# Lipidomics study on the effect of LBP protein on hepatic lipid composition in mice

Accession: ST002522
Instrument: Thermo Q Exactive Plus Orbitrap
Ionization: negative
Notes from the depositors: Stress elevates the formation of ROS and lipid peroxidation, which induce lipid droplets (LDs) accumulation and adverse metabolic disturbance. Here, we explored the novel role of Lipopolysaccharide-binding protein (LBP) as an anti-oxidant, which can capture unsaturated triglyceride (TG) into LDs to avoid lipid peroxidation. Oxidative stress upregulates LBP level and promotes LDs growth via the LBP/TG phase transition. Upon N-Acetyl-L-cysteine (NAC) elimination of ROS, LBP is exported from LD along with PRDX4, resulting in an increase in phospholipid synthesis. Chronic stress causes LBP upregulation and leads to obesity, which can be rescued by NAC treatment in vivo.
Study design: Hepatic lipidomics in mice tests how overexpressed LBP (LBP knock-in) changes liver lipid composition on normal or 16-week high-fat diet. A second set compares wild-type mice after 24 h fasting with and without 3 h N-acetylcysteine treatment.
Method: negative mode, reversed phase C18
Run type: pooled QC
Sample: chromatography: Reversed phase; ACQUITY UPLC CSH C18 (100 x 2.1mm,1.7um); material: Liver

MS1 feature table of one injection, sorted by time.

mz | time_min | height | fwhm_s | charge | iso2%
367.9064 | 23.05 | 1.1e5 | 6 | - | -
480.3094 | 23.05 | 1.1e5 | 6 | - | -
568.3627 | 23.05 | 1.0e5 | 6 | - | -
802.5611 | 23.26 | 6.3e5 | 6 | 1 | -
826.5613 | 23.26 | 3.6e5 | 6 | 1 | -
850.5609 | 23.26 | 2.5e5 | 6 | 1 | -
830.5922 | 23.26 | 1.8e5 | 6 | 1 | 20
854.5923 | 23.26 | 1.6e5 | 6 | 1 | -
766.5399 | 23.26 | 1.2e5 | 6 | - | -
540.3307 | 23.26 | 1.1e5 | 6 | - | -
762.5078 | 23.26 | 1.1e5 | 6 | 1 | -
790.5396 | 23.26 | 9.4e4 | 6 | 1 | -
802.5612 | 23.48 | 3.5e5 | 6 | 1 | -
826.5612 | 23.48 | 2.1e5 | 6 | 1 | -
804.5749 | 23.48 | 1.6e5 | 6 | - | -
